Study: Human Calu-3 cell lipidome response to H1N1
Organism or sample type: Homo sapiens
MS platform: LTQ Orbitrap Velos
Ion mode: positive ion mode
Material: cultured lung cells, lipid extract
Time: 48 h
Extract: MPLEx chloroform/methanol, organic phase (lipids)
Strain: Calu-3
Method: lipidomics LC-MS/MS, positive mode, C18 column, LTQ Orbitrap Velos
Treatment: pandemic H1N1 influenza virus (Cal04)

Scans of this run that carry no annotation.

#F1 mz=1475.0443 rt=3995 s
601.6447 46
853.5781 51
871.5970 99
872.4980 48
873.5590 64
874.5309 51
875.5592 65
881.5238 62
899.5786 100
900.6205 49

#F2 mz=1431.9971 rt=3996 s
986.9149 48
1243.3138 100
1308.4152 40
1334.5165 58
1371.7502 47
1372.3636 56
1388.0807 62
1399.3975 40
1413.6201 41
1415.0724 49

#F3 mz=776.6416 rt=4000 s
184.0001 100
226.1668 6
538.4643 4
591.6387 8
604.5509 6
652.6323 18
660.5393 7
663.5801 6
719.3019 5
751.9946 7

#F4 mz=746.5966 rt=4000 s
183.9946 100
185.0352 9
601.6061 5
605.7692 4
728.8367 7
729.6780 4

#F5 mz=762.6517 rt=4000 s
95.0843 11
109.0997 13
127.1100 14
184.0705 100
185.0741 12
263.2331 9
265.2488 8
463.3713 56
465.3871 58
601.5103 48

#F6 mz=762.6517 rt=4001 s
184.0268 20
463.4190 51
465.4258 59
491.5280 7
573.6323 5
601.5914 100
621.7083 5
727.8235 6
744.5490 4
745.7002 53

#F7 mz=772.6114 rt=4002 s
184.0384 80
337.3626 8
462.3485 7
577.6164 8
713.6133 14
714.8768 13
716.5599 7
753.9347 8
763.7002 11
772.6057 100

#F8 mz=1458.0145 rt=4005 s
604.5247 42
632.3561 29
847.6779 32
857.7195 44
879.5378 22
1366.5582 34
1398.4758 50
1439.5040 33
1440.1927 100
1440.9365 28

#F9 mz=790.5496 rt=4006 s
184.0833 24
371.2098 46
454.3197 45
498.4702 19
605.7191 27
618.9417 34
666.8959 30
758.8782 20
772.9545 100
786.2877 31

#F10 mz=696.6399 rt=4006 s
95.0843 8
109.0999 8
266.2801 4
282.3106 4
284.2907 6
294.3119 22
311.2900 100
312.3216 25
660.6556 5
678.6658 27

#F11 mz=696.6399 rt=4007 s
311.3124 59
312.3179 43
445.4367 19
577.5132 14
599.5274 59
667.4401 23
678.7048 15
679.4730 100
680.4718 55
686.1457 13

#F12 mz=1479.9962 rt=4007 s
95.0843 6
256.9552 10
265.2487 7
274.9652 100
275.9681 6
601.5110 16
602.5137 22
603.5223 25
604.5295 25
605.5328 13

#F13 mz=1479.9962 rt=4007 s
601.5829 31
602.5597 32
603.5585 38
604.5686 31
605.5783 6
875.5847 79
876.5717 94
877.5447 100
878.5238 98
879.5187 28

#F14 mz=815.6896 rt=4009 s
184.0007 100
461.1156 4
797.7069 28

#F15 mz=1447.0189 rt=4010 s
763.8488 56
827.5442 100
872.6940 75
875.7863 59
1183.0493 79
1290.4634 78
1368.1573 76
1386.4751 82
1388.0869 74
1429.3132 69

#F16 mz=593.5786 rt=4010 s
95.0843 100
97.0999 53
109.0997 71
111.1155 24
123.1149 39
239.2328 30
297.2747 28
310.3057 99
398.9894 25
593.5759 61

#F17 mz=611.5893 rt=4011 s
401.2254 27
409.1041 29
476.8645 38
497.7849 46
527.7238 27
555.7604 91
584.6358 33
593.6243 100
594.5142 60
599.4280 63

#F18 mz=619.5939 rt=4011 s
95.0843 29
97.0999 100
109.0997 23
111.1154 53
121.0996 7
123.1153 13
125.1307 12
135.1148 7
137.1305 7
619.5923 28

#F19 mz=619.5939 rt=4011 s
225.1950 8
247.1967 9
263.2591 13
281.2003 18
309.3485 8
345.4218 47
351.3268 9
363.3550 100
373.4146 8
601.6854 9

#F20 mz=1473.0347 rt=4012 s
573.3307 30
870.5679 41
871.6077 43
879.4982 100
880.2961 58
888.3146 39
900.3142 24
1104.2379 24
1359.4819 33
1454.0162 38

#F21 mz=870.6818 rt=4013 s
183.9856 100
464.4877 4
490.3943 4
492.5515 4
587.5514 4
810.7054 4
811.6968 8
842.1481 10
852.0529 5
852.8002 7

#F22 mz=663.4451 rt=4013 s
551.3827 16
607.4100 100
645.7576 11

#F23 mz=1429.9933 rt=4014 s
553.5474 51
867.7911 56
1147.1980 49
1173.6443 44
1296.8129 72
1320.2242 71
1331.4976 60
1353.6490 44
1366.5205 49
1412.3849 100

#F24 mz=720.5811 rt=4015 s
183.9927 100
185.0986 4
454.1086 4
580.3153 6
581.3186 6
594.6986 8
595.5327 7
702.8906 14
703.5487 11
704.3687 3

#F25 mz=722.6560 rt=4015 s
133.0842 5
184.0706 100
185.0742 30
186.0749 12
291.2279 3
310.3051 4
704.6817 4

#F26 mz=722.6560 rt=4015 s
184.0454 19
469.3043 12
551.7532 13
599.5414 51
611.5630 18
625.6183 33
663.5033 15
665.4902 18
705.4261 100
706.5535 81

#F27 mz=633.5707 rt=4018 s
264.2184 32
265.2397 29
321.3665 9
420.7570 7
446.3907 8
461.8915 7
614.4522 13
615.6320 100
616.5605 19
617.3983 29

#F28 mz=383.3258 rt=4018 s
163.1773 10
171.1080 8
211.0505 7
226.9599 8
243.0175 8
327.0551 100
327.9549 13
347.3632 7
365.2778 68
366.1091 14

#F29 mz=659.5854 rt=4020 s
299.1301 19
441.2311 20
599.4232 15
600.6073 28
601.6506 26
604.4053 13
622.9630 13
628.8514 22
641.7199 100
642.7675 31

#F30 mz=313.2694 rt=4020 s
95.0843 32
97.0999 8
103.0742 5
109.0998 22
111.0427 5
123.1152 11
137.1305 5
185.0937 5
257.2439 20
313.2693 100

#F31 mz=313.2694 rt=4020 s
83.0651 20
137.0784 21
183.1805 27
205.0024 79
213.1628 13
239.2628 100
253.1458 15
257.2190 93
295.2400 72
296.2731 20

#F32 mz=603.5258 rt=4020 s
95.0843 50
97.0999 25
109.0997 36
121.0995 36
123.1151 17
135.1149 37
149.1303 18
247.2384 15
265.2488 38
603.5249 100

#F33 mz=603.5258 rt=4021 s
149.0702 16
247.2609 21
263.1720 8
265.1892 100
266.1769 12
301.2211 12
319.2896 12
321.3333 28
547.6100 11
585.5639 32

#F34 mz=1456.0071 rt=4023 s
849.4429 39
850.5968 100
851.6721 95
876.5654 54
877.7413 75
878.6490 100
879.5703 84
880.6964 50
1187.3798 56
1227.1351 46

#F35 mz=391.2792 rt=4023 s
149.0149 100
167.0568 31
261.1435 46
279.1730 87
314.1868 5
331.2212 21
347.4008 10
355.2991 6
357.3374 7
374.2917 11

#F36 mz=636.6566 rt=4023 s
268.2958 100
286.3063 22
368.3833 27
618.6451 68
636.6550 8

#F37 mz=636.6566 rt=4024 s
286.3298 9
367.3849 3
521.4177 3
576.1413 4
581.3293 27
594.1207 5
618.7962 100
619.8335 5

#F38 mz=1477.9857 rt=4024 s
95.0844 7
109.0998 4
123.1151 3
135.1150 3
256.9552 11
265.2487 8
274.9652 100
601.5101 43
602.5123 4
603.5253 45

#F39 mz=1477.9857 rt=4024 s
601.5508 36
602.6304 6
603.5709 34
857.5245 6
859.5382 4
874.6368 3
875.5757 100
876.6904 20
877.5449 96
878.5947 4

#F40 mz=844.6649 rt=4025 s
184.0449 100
490.3526 13
545.3305 7
546.3641 8
588.6821 9
593.4868 17
785.6886 53
800.4750 9
826.2616 12
826.9797 10

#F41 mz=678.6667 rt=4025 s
133.0840 100
177.1093 29
184.0710 64
247.2038 22
264.2648 22
291.2271 57
328.3168 21
622.2256 52
660.6502 34
678.6654 80

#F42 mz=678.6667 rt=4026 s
369.0182 19
409.3640 21
561.6420 23
622.4257 100
623.4605 64
649.4715 21
655.3181 29
660.6603 54
661.5462 53
662.7402 67

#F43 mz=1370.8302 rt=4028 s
579.8879 47
810.6010 58
826.3555 100
924.3926 39
1283.7416 35
1312.1915 55
1323.1252 44
1335.4628 81
1354.4126 37
1355.2062 80

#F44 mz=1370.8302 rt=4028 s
693.6821 32
728.0375 32
760.7712 48
767.7805 48
838.4832 29
1115.2394 45
1283.7607 47
1352.1707 35
1353.1010 100
1354.0212 46

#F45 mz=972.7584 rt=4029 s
95.0843 35
97.0998 21
109.0997 100
123.1152 22
125.0944 28
155.1045 39
184.0705 18
355.2787 19
383.2378 23
467.3665 79

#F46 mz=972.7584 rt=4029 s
399.3605 16
439.4507 22
467.4478 100
609.5128 17
671.5817 19
796.7567 26
912.6237 16
954.0331 29
954.9183 22
955.9949 16

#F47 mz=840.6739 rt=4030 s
146.9796 5
184.0705 100
207.9946 4
339.2840 5
367.3150 9
449.3926 14
451.4080 8
657.6251 11
781.6168 7

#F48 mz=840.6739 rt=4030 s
184.0865 6
367.3474 5
392.2618 6
502.4309 3
780.7080 7
781.6848 100
822.2032 6
822.9127 6

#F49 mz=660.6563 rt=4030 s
95.0843 5
121.0996 3
252.2650 13
253.2684 8
264.2648 100
265.2682 65
282.2750 18
283.2785 11
292.2957 6
293.2990 5

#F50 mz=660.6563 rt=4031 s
264.2586 35
265.2260 29
292.3209 4
396.4707 3
631.8101 15
643.7105 100

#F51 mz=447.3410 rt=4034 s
141.0486 45
148.9567 5
287.9287 4
289.1270 100
307.1143 27
389.0034 5
429.3261 11
430.2452 7

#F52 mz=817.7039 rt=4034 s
184.0694 29
533.5233 30
671.7941 17
693.7059 100
757.4409 26
758.5676 24
771.8955 16
799.2706 36
799.9082 24
801.6578 18

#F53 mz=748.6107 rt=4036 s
184.0140 100
185.0751 16
508.5981 3
511.3379 5
565.5726 5
573.9523 3
688.1570 3
689.6779 4
731.0748 6
731.8250 12

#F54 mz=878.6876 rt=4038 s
184.0587 98
592.6431 4
604.6185 18
695.6411 9
737.7349 8
755.5605 5
818.7849 22
819.6986 100
835.7622 17
860.9098 8

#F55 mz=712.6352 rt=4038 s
95.0844 28
97.1000 7
109.0998 24
123.1152 12
183.1718 15
211.2025 15
439.3723 52
467.4026 100
495.4337 82
523.4646 28

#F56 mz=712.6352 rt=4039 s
294.2728 22
425.4970 24
467.4737 31
566.6297 29
613.5492 25
652.5248 23
653.6166 24
694.2623 35
695.6458 100
696.5560 81

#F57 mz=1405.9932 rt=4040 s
867.5330 69
1193.6589 57
1204.3386 100
1324.2874 66
1344.7800 72
1356.3398 56
1357.4780 53
1361.4167 57
1376.2461 70
1389.4352 64

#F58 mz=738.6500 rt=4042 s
95.0843 32
109.0998 23
155.1408 15
211.2024 14
439.3720 91
465.3873 31
467.4024 63
493.4181 100
521.4482 80
549.4796 76

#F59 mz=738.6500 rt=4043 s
439.4256 41
467.5219 50
493.4455 28
593.6479 64
598.6375 23
614.6058 26
659.5981 23
679.9254 37
681.5840 24
721.5516 100

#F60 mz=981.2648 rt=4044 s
149.0427 100
221.0809 95
225.0393 65
239.0913 37
281.0471 77
285.0056 38
299.0572 84
341.0132 47
355.0648 70
359.0231 74

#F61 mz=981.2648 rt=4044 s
280.9924 91
282.0067 31
341.0464 40
355.0391 47
429.1138 100
430.0675 46
431.1775 55
503.0827 60
504.1450 40
505.1172 57

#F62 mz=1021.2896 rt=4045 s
184.0694 13
328.9541 24
329.9513 23
330.9555 100
342.1856 6
388.0280 8
389.0266 12
390.0282 37
737.7998 5
820.5602 6

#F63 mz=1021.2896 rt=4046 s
388.1208 6
390.0444 25
838.6926 7
839.8016 10
961.7958 7
962.7091 100
963.6630 54
964.6469 7
1004.0682 24
1005.0176 16

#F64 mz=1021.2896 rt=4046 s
184.0703 10
328.9529 29
329.9479 22
329.9800 22
330.9562 94
388.0264 30
389.0289 34
390.0289 100
820.5813 16
838.5909 18

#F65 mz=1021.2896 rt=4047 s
330.9931 7
388.0755 5
389.1176 6
390.0732 22
838.8845 9
961.7816 53
962.6663 100
963.7975 7
1002.9139 18
1004.0165 15

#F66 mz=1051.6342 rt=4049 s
939.5936 15
995.6256 100

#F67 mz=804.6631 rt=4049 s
185.0956 51
549.7538 25
552.3925 35
633.7720 100
745.3589 34
762.1923 39
768.7047 25
774.1934 24
785.8937 32
786.9109 28

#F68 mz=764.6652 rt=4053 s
465.4291 100
493.4785 40
519.4791 4
521.5165 5
547.4896 11
575.5427 34
603.5562 45
747.6912 24

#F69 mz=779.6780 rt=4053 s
93.8969 6
146.9796 8
184.0706 100
185.0739 37
186.0746 23
187.0761 7
230.2398 7
417.0222 6
516.4703 7
655.6095 26

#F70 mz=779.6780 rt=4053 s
487.4355 8
495.5443 5
533.5683 7
655.7482 36
685.8224 7
743.5322 5
749.5596 8
753.3224 15
761.1991 11
779.6725 100

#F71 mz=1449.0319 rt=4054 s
846.6783 11
849.6929 12
855.5183 28
873.5974 100
875.6476 11
1077.9575 12
1103.9849 13
1161.1019 16
1430.2789 15
1431.0792 27

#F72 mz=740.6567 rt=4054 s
95.0844 35
109.0998 33
127.1100 35
439.3715 33
440.3753 82
441.3782 64
466.3911 64
467.3931 62
578.5121 34
579.5164 100

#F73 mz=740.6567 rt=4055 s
439.5289 28
440.4523 75
441.4261 58
466.4996 44
467.5461 46
468.4696 16
551.6033 18
578.6184 45
579.6039 100
723.7052 30

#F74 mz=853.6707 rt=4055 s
184.0027 31
597.5177 8
669.8221 7
712.6477 31
768.8058 11
793.8093 25
794.6705 100
809.7009 9
810.7841 54
835.7565 27

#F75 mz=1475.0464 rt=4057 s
599.6382 24
600.5920 49
871.8063 27
873.4998 100
874.6108 24
875.5846 71
881.6431 25
882.5543 26
898.7086 28
900.4359 25

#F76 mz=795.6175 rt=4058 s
320.0164 25
459.0606 28
521.5552 23
541.6322 23
612.7097 25
649.6004 30
654.5536 24
736.6654 100
750.7207 25
777.7933 42

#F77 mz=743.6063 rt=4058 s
184.0706 12
239.0555 4
253.0344 4
439.3723 16
461.3534 11
465.3875 14
487.3689 11
577.5106 16
599.4921 10
743.6057 100

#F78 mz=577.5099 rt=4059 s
95.0844 75
97.1000 35
109.0998 54
111.1154 16
121.0995 29
123.1152 27
135.1149 30
149.1304 16
265.2489 23
577.5106 100

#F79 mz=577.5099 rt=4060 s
135.0037 13
149.1977 9
165.0525 10
239.1928 52
247.2081 23
265.1750 100
313.3293 18
321.2487 23
559.8691 14
560.5572 10

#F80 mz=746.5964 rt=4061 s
183.9815 100
184.9627 12
462.3921 4
463.1548 4
489.0833 7
601.5988 6
704.6801 6
727.7262 4
728.6780 11
729.7540 8

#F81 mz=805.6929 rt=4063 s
103.0442 3
120.9647 3
124.9984 5
146.9794 8
184.0705 100
185.0743 29
186.0750 23
187.0788 6
682.6444 4
787.1913 3

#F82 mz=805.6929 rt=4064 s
524.6047 33
660.5945 31
682.6333 39
711.0555 48
723.3781 42
747.6023 30
748.3879 33
749.1122 42
774.3569 45
788.6024 100

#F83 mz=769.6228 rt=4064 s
184.0705 17
265.2487 3
465.3870 20
467.4030 4
487.3680 18
575.4955 4
597.4752 3
603.5251 10
625.5074 8
769.6207 100

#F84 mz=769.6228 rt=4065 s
465.4544 19
487.5177 100
489.4272 19
513.5183 33
541.6003 14
597.7144 49
603.5613 35
625.6367 73
710.6448 47
751.6332 42

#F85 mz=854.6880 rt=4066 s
184.0083 100
185.0175 14
573.5750 3
795.7242 5
796.7275 14
797.7979 5
837.0629 7
837.7416 8

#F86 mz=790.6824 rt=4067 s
95.0844 9
109.0996 5
184.0705 100
185.0742 9
263.2332 5
491.4022 21
493.4180 23
519.4333 8
573.4786 5
601.5095 12

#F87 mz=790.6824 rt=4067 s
184.0742 60
491.3973 47
493.4768 100
519.4467 34
601.5991 37
649.6601 48
731.5490 100
732.8370 55
772.6871 39
773.8794 30

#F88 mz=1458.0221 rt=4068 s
815.5054 43
852.4423 31
853.3925 33
854.5880 38
878.6515 42
879.6812 66
880.7161 100
881.6143 46
1294.4050 36
1414.1013 33

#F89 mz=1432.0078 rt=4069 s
465.2632 22
578.7106 41
579.9097 33
852.5397 63
853.5295 100
854.6248 93
855.5502 22
1368.4814 20
1400.7562 24
1413.1552 47

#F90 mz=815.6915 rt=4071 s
183.9851 100
184.9729 7
477.4947 4
478.5381 3
675.8022 13
757.6770 5
798.7831 21
799.8497 6

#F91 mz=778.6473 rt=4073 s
184.0708 100
185.0743 24
186.0750 10
654.6061 11

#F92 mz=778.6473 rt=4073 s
396.4340 8
507.3031 6
590.5634 8
654.8206 100
682.2820 10
718.4838 14
720.7126 23
734.7059 10
735.5353 8
761.9609 8

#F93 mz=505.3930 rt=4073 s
95.0845 40
97.0999 27
108.0429 100
109.0996 35
111.1158 20
121.0997 21
123.1152 27
245.2218 14
266.9767 14
425.1599 20

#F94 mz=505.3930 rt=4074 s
263.2628 15
281.1534 7
411.2956 7
417.3294 19
469.4498 8
475.8143 7
487.4282 100
488.3283 16
493.7171 8
496.1691 20

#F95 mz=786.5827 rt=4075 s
184.1130 81
264.3088 47
265.2401 54
323.0781 12
448.1909 11
502.3583 35
503.5551 100
504.5937 99
726.7986 32
768.3246 80

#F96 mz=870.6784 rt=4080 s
184.0103 100
461.2563 6
462.2060 21
523.6953 5
542.4222 5
558.3370 11
587.5233 9
632.5297 6
810.8429 6
852.9608 10

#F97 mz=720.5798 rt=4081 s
183.9889 28
342.7696 4
463.5457 4
469.3196 11
595.3394 100
693.0879 4
701.9980 7
702.9872 4
703.6984 6

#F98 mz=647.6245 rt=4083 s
95.0843 26
97.0999 100
109.0997 20
111.1153 55
123.1152 13
125.1307 15
137.1306 6
239.2334 9
297.2745 6
647.6210 16

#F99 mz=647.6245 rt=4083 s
191.2101 4
205.1421 3
207.1630 3
275.3334 3
289.2936 4
291.2824 3
297.3118 8
373.3911 53
391.3586 100
441.3133 3

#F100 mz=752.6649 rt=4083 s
95.0843 40
109.0997 28
453.3868 95
467.4025 40
479.4022 100
481.4181 31
507.4328 47
535.4644 27
563.4944 39
577.5103 53
